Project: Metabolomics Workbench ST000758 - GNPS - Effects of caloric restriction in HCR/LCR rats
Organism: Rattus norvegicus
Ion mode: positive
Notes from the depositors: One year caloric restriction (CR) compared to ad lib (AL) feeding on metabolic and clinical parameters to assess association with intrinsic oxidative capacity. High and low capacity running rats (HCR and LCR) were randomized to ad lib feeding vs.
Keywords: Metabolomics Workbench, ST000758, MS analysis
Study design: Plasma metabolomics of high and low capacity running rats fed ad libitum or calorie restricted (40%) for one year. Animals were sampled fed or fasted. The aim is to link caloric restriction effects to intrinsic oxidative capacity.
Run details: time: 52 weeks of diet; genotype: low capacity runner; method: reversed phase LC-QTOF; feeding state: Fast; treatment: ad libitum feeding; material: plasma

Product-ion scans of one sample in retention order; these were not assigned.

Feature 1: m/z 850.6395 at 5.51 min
184.0727/256,
559.3686/11,
577.3755/11,
605.4752/14,
667.5242/30,
791.5140/78,
815.6058/18,
832.5825/999,
847.8607/12

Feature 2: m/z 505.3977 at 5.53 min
59.0622/356,
368.3377/144,
368.3531/54,
369.3520/54,
386.3428/193,
408.3346/76,
425.3549/39,
470.3676/183,
505.4005/999

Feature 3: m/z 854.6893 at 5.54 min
113.1336/20,
141.1595/10,
149.0231/104,
167.0322/28,
184.0723/189,
185.0744/12,
186.0792/12,
261.1491/35,
277.2195/13,
279.1587/46,
369.3546/15,
391.2840/634,
408.3137/42,
429.3719/171,
447.3465/100,
447.3872/23,
465.3551/10,
477.3200/17,
631.4929/15,
759.5482/21,
777.5776/17,
819.5126/15,
819.5795/44,
819.6033/23,
834.5829/12,
836.6111/999,
837.5696/12

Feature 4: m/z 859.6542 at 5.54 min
184.0731/94,
367.3435/5,
369.3479/8,
413.2682/209,
469.3424/19,
469.3647/25,
474.2114/9,
760.5307/7,
763.4721/7,
783.5435/6,
799.5444/16,
806.5786/8,
806.6086/6,
824.5708/8,
841.5483/19,
841.5719/34,
842.5997/6,
842.6406/6,
856.8632/6,
859.6540/999

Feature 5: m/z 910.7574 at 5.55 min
141.1617/33,
149.0235/26,
184.0720/83,
289.1798/100,
367.3365/24,
369.3512/81,
393.3003/20,
429.3722/814,
431.3605/28,
447.3489/999,
464.3651/35,
464.4094/53,
506.3576/23,
513.3224/19,
605.4698/25,
691.4662/29,
791.5262/23,
815.6011/72,
828.5209/47,
832.5699/28,
833.5802/53,
834.5851/86,
834.6060/49,
848.5875/48,
850.5396/114,
850.5806/30,
852.6039/315,
875.5626/36,
875.6205/109,
892.5859/45,
892.6134/20,
892.6537/87,
893.6068/63,
893.6531/43,
893.7966/37,
910.7498/202

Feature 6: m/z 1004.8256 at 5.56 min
172.0977/41,
277.2212/22,
367.3331/19,
369.3527/514,
391.2854/26,
491.3737/13,
540.4410/311,
558.4530/999,
559.4527/14,
585.4493/29,
589.4739/23,
605.4676/54,
614.4382/34,
614.4969/19,
659.4525/30,
713.4139/38,
753.5970/20,
777.5599/13,
827.5604/17,
831.5969/24,
833.6087/17,
869.5856/15,
901.6734/14,
928.6964/14,
933.6384/56,
933.7147/25,
951.6027/28,
951.6725/85,
951.6994/54,
969.6741/101,
986.6334/45,
986.6674/15,
986.7004/27,
987.6968/25,
987.7271/29,
1004.8127/299

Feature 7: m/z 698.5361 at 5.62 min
161.1350/21,
169.1001/46,
213.1598/52,
225.1646/36,
227.1417/40,
262.2496/66,
267.2087/19,
291.2020/59,
309.2207/119,
313.1803/21,
336.1790/22,
337.2746/717,
361.2690/37,
367.3329/26,
369.3467/192,
370.3569/23,
383.2602/52,
383.3107/23,
384.3355/38,
411.3040/18,
500.4796/46,
518.4951/117,
638.4921/30,
645.4799/183,
645.5180/23,
663.4981/905,
663.5516/23,
680.4819/62,
680.5161/23,
680.5370/88,
680.5588/71,
680.6218/31,
681.4713/62,
681.5058/109,
696.2711/31,
698.5277/999

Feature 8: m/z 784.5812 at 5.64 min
147.1156/9,
161.1323/9,
184.0732/72,
185.0735/8,
205.1906/6,
219.1748/19,
247.2410/10,
259.2438/6,
277.2104/6,
293.2087/23,
327.1548/6,
347.1883/8,
363.1779/11,
367.3347/105,
369.3507/207,
381.1904/17,
381.3530/6,
383.3291/38,
383.3624/13,
384.3313/10,
385.3450/14,
397.2942/12,
399.1981/19,
451.2694/36,
589.4904/11,
605.4755/184,
689.4944/7,
699.5110/7,
731.5057/6,
731.5485/6,
731.5721/6,
749.5529/74,
766.5663/94,
767.5482/53,
782.0483/8,
784.5774/999

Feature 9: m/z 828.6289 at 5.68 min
184.0729/217,
185.0760/47,
186.0774/15,
808.5834/24,
809.5854/12,
810.5927/999

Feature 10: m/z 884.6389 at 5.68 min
100.1131/9,
184.0729/66,
306.0355/8,
369.3523/16,
445.3636/7,
459.3899/5,
469.2936/7,
495.3668/5,
533.3392/7,
551.3578/7,
589.4608/6,
611.3559/8,
771.5340/7,
808.5838/381,
824.5911/19,
824.6433/7,
826.5990/464,
831.6203/10,
832.6041/11,
840.5153/9,
848.6097/7,
849.6126/10,
853.5011/16,
866.5712/22,
866.6716/30,
867.6128/21,
884.6296/999

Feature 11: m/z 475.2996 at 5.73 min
57.0699/19,
57.0869/19,
147.1178/31,
251.0473/438,
255.2459/21,
307.1096/464,
355.2068/97,
363.1739/999,
394.3145/51,
419.2023/39,
419.2357/672,
475.3067/846

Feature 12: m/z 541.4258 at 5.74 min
59.0625/22,
135.1129/25,
147.1181/51,
149.1348/15,
161.1359/27,
173.0926/11,
191.1820/12,
215.1807/17,
229.1891/45,
231.2052/19,
243.2095/20,
328.1981/15,
369.3530/999,
383.3247/17,
383.3736/36,
385.3418/41,
481.7730/46,
506.4565/29,
523.4092/48

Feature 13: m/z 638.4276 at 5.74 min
88.1136/119,
121.0983/12,
175.1441/12,
223.0564/23,
243.2092/10,
269.0960/11,
270.1529/15,
271.2040/18,
271.2210/15,
279.1143/33,
325.2760/28,
335.1787/48,
369.3527/116,
370.3477/11,
383.3275/14,
397.0671/24,
433.1404/17,
453.1137/41,
453.1293/16,
509.1862/237,
550.4446/14,
565.2484/175,
578.4017/36,
585.4868/90,
603.4669/13,
603.4960/134,
603.5322/24,
620.4726/21,
621.3109/999,
621.3674/53,
621.4495/31,
621.4815/18

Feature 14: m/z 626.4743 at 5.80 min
121.1012/10,
135.1161/15,
147.1165/19,
149.1326/11,
161.1308/17,
163.1465/12,
175.1486/16,
177.1607/11,
233.2267/13,
243.2094/61,
261.2204/151,
313.2732/380,
317.2458/23,
335.2579/279,
367.3372/60,
369.3512/517,
385.3463/26,
499.4467/12,
573.4864/348,
591.4959/999,
608.4683/11,
608.5325/11,
609.4495/21,
626.4758/521

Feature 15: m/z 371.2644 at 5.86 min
60.0844/12,
81.0705/7,
82.0634/14,
85.1020/7,
86.0975/24,
86.1055/28,
98.9740/11,
101.0588/11,
104.1103/17,
109.1037/23,
118.9185/20,
136.9317/9,
154.9413/9,
162.9467/250,
180.9596/28,
184.0776/21,
222.0195/82,
239.1437/18,
240.0343/59,
264.2699/168,
268.2638/30,
312.2183/20,
354.3773/113,
356.2581/7,
362.2609/226,
371.2657/999

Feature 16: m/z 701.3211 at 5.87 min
184.0748/999,
293.2200/132,
369.3484/395,
370.3536/456,
383.3315/252,
384.3353/50,
550.4097/121,
666.5027/517,
666.5303/133,
683.5107/202

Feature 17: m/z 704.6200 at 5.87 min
86.0977/25,
125.0000/62,
184.0734/999,
185.0761/429,
686.5675/112,
702.3134/73

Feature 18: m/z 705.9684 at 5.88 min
86.0979/16,
125.0000/36,
184.0736/999,
185.0763/350,
186.0777/156,
687.5673/44,
703.3151/24

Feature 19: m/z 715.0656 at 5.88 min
86.0976/14,
184.0735/647,
184.7753/11,
185.0763/27,
264.2678/16,
280.2616/22,
369.3562/50,
370.3564/12,
383.3293/25,
502.4946/70,
502.5177/49,
503.4986/69,
520.5226/39,
521.5076/27,
521.5242/15,
542.4860/182,
542.5050/56,
543.4967/185,
623.5190/25,
666.4781/385,
667.4829/255,
685.0152/11,
685.5231/114,
702.3369/37,
703.5716/981,
704.5763/820,
715.0584/999

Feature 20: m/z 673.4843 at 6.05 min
129.0564/13,
149.1341/10,
189.1617/10,
217.1979/11,
243.2073/11,
286.1633/11,
305.0849/9,
305.0960/51,
305.1101/18,
357.0505/16,
369.3513/81,
370.3537/152,
371.3465/20,
372.3603/10,
382.2734/10,
383.3363/46,
400.2868/31,
428.3169/14,
442.3481/7,
510.4562/82,
523.5052/16,
524.3807/8,
578.4279/37,
613.4592/38,
620.4785/8,
620.5172/8,
632.4252/9,
637.4752/9,
638.4484/9,
638.4945/89,
655.4999/59,
655.5197/13,
656.4608/26,
657.4932/13,
671.3052/9,
673.4879/999

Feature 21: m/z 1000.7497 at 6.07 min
277.2130/60,
323.1983/77,
369.3471/78,
533.4283/68,
563.4115/122,
573.4838/167,
589.4791/96,
589.5120/82,
597.4911/79,
607.4836/87,
613.4695/102,
615.4890/79,
615.5148/78,
631.4854/96,
653.4755/66,
655.4843/79,
669.4749/110,
673.4423/76,
691.4521/112,
709.4533/74,
799.6263/75,
805.5660/67,
806.5907/79,
807.5696/67,
831.5939/68,
841.5973/68,
847.6063/156,
911.6722/274,
929.6857/945,
947.6982/999,
965.6182/73,
965.6954/433,
965.7220/233,
982.6772/123,
982.7142/72,
983.6906/127

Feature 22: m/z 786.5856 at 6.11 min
135.1185/8,
149.1293/9,
175.1455/13,
184.0739/58,
189.1634/9,
215.1800/12,
229.1953/9,
241.1954/8,
247.2432/8,
249.1018/9,
335.2342/9,
347.1844/26,
365.1930/28,
367.3367/151,
369.3517/432,
370.3574/22,
371.3615/15,
383.2069/20,
383.3313/16,
383.3674/9,
384.3270/10,
385.3506/11,
397.2931/9,
401.2117/12,
435.2881/9,
467.3709/14,
589.4708/11,
673.5117/9,
691.5237/9,
701.5458/10,
715.5195/16,
733.5458/56,
751.5458/67,
768.5624/9,
769.5541/76,
786.5904/999

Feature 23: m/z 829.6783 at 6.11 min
184.0735/149,
624.5038/89,
645.4836/122,
646.4855/843,
769.4746/80,
770.4796/999,
811.6003/77

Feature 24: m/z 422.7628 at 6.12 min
57.0749/10,
86.0966/28,
124.9983/22,
147.0507/17,
163.0194/18,
166.0596/11,
180.9592/10,
295.1950/71,
367.1943/999,
368.2021/37,
419.2581/62,
422.7645/285

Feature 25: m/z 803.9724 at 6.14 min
161.1324/44,
184.0736/550,
185.0798/50,
185.0960/50,
186.0836/48,
203.1761/41,
363.1956/52,
367.3389/71,
368.3370/75,
369.3531/616,
370.3561/658,
382.1945/61,
383.3585/84,
413.2650/341,
414.2699/55,
417.2224/63,
603.5374/156,
745.4638/114,
745.5681/111,
750.5442/80,
750.5769/53,
751.5765/43,
758.5767/43,
768.5699/218,
768.6041/148,
773.5651/43,
782.5705/999,
783.5731/965,
784.5720/116,
784.5983/112,
784.6348/43,
785.5829/389,
786.5364/98,
786.5715/98,
786.6210/76,
787.5804/44

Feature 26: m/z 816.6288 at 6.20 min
184.0732/526,
185.0764/26,
369.3521/39,
758.5674/999,
781.5650/14,
782.5671/864,
783.5690/747,
784.5801/53,
798.6354/57,
806.5688/86,
807.5727/169,
808.5755/159,
809.5828/70

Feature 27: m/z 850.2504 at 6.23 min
147.0677/10,
149.0447/5,
184.0738/23,
207.0290/9,
221.0844/18,
223.0636/32,
265.0166/7,
266.9989/27,
268.9773/7,
281.0515/65,
285.0119/11,
297.0824/31,
299.0581/14,
341.0171/72,
355.0704/380,
359.0250/9,
359.0398/5,
369.3505/9,
371.1019/270,
373.0741/6,
389.1106/12,
415.0356/18,
429.0871/136,
445.1191/192,
463.1315/6,
503.1054/55,
519.1401/21,
577.1219/23,
593.1509/6,
799.1970/6,
802.0560/7,
815.2104/140,
832.5844/11,
841.5662/6,
850.2493/999

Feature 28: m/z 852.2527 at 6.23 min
184.0726/30,
223.0639/23,
266.9977/18,
281.0524/44,
282.0543/26,
283.0511/23,
297.0854/21,
298.0860/16,
341.0172/31,
342.0140/17,
343.0119/35,
355.0702/170,
356.0758/86,
357.0669/125,
371.1013/139,
372.1029/69,
373.0988/87,
429.0906/41,
430.0844/26,
431.0906/78,
445.1160/51,
445.1360/23,
446.1174/48,
447.1153/64,
503.1086/15,
504.0976/14,
505.0995/22,
519.1401/17,
520.1319/13,
521.1415/18,
578.1357/13,
817.2121/128,
817.2449/14,
817.6328/17,
834.5903/16,
852.2466/999

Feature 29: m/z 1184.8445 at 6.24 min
184.0730/114,
621.4815/56,
717.5873/32,
718.5697/19,
718.6069/16,
719.5948/19,
745.4756/76,
758.5144/19,
758.5699/288,
759.5663/105,
760.5833/62,
770.5547/23,
770.5862/17,
771.5507/22,
780.5541/100,
781.5670/33,
782.5671/918,
783.5722/298,
784.5695/75,
792.5817/32,
793.6027/18,
794.5900/26,
804.5533/679,
805.5485/358,
806.5615/279,
807.5695/54,
828.5540/58,
829.5352/17,
829.5697/18,
832.5815/60,
854.5678/31,
1136.8188/20,
1136.8634/24,
1149.7417/20,
1176.3341/21,
1184.8369/999

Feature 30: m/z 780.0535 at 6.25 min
124.9992/11,
184.0738/526,
185.0759/72,
186.0782/11,
597.4892/13,
721.4747/15,
758.5698/761,
759.5728/999,
760.5746/447,
761.5847/11

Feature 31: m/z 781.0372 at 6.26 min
86.0971/13,
124.9994/18,
146.9810/31,
184.0728/796,
185.0761/139,
186.0771/65,
369.3569/11,
526.3328/10,
575.5052/68,
597.4845/175,
598.4875/60,
721.4755/207,
722.4811/59,
727.5692/18,
758.5701/464,
759.5723/841,
760.5746/999,
761.5779/500,
762.5854/121,
763.5873/12

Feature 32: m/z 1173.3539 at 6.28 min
184.0735/83,
721.4772/19,
745.4659/17,
748.5974/11,
758.5699/307,
759.5769/101,
760.5649/21,
760.5873/11,
770.5668/10,
780.5584/155,
781.5602/38,
782.5673/999,
783.5748/190,
784.5717/32,
804.5535/95,
804.5895/15,
805.5519/88,
806.5657/131,
807.5724/11,
807.6036/11,
808.5660/17,
808.5880/18,
829.5466/10,
830.5657/65,
1164.8534/11,
1173.3451/376

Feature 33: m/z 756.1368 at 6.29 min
133.1057/20,
135.1202/10,
145.1020/32,
147.1223/43,
184.0745/999,
185.0774/114,
203.1807/38,
317.2044/205,
333.2161/97,
335.2213/262,
367.3374/238,
368.3374/127,
369.3532/643,
370.3593/472,
372.4103/154,
385.3434/35,
685.5559/46,
685.5892/46,
702.5346/23,
703.5518/282,
720.5447/24,
736.5797/72,
738.5519/108

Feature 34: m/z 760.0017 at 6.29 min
86.0983/37,
125.0007/88,
166.0630/13,
184.0736/999,
184.8501/13,
184.9626/40,
185.0764/362,
186.0779/20,
496.3394/20,
497.3408/31,
503.3325/12,
576.5053/17,
757.1327/115

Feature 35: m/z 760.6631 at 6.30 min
86.0982/22,
125.0002/56,
184.0735/999,
185.0764/568,
186.0780/304,
497.3412/22,
498.3480/19,
577.5079/15,
758.1357/144

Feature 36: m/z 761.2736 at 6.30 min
86.0982/18,
125.0002/34,
184.0737/999,
185.0764/370,
186.0781/256,
187.0805/27,
759.1270/25

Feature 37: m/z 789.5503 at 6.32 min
147.1162/13,
184.0731/93,
185.0771/26,
186.0784/23,
287.2743/12,
349.1969/16,
350.1990/25,
367.2046/19,
368.2065/19,
369.3513/283,
370.3541/318,
372.3635/13,
478.3253/105,
502.3281/59,
526.3318/49,
575.4954/23,
592.4945/13,
599.4967/15,
600.5157/12,
604.5322/13,
606.5181/18,
649.4193/16,
661.4197/54,
700.5487/12,
718.5378/28,
736.5530/66,
737.4496/15,
754.5614/46,
758.5641/41,
759.5726/76,
760.5768/48,
772.5693/66,
784.5820/47,
785.5818/52,
786.5953/22,
789.5427/999

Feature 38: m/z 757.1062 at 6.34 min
125.0048/50,
147.1189/109,
175.1529/15,
184.0723/568,
185.0791/46,
189.1604/15,
247.2392/71,
299.2030/58,
301.2112/78,
353.2447/106,
367.3452/168,
368.3408/22,
369.3558/999,
370.3605/264,
371.3624/162,
656.3358/58,
685.5572/250,
703.5613/204,
721.5667/151,
722.5983/91

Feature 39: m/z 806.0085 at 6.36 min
124.9999/13,
184.0733/790,
185.0762/45,
369.3529/21,
370.3570/20,
581.5441/14,
622.4896/17,
623.5037/21,
746.4791/13,
747.4926/32,
758.5757/38,
759.5784/43,
780.5343/10,
782.5655/22,
783.5746/38,
784.5842/785,
785.5895/999,
786.5907/311,
787.5956/12,
806.0034/17

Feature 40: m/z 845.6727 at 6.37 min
184.0730/122,
369.3510/12,
758.5684/999,
786.5898/12,
787.5955/80,
808.5818/39,
827.6577/11,
828.4801/28
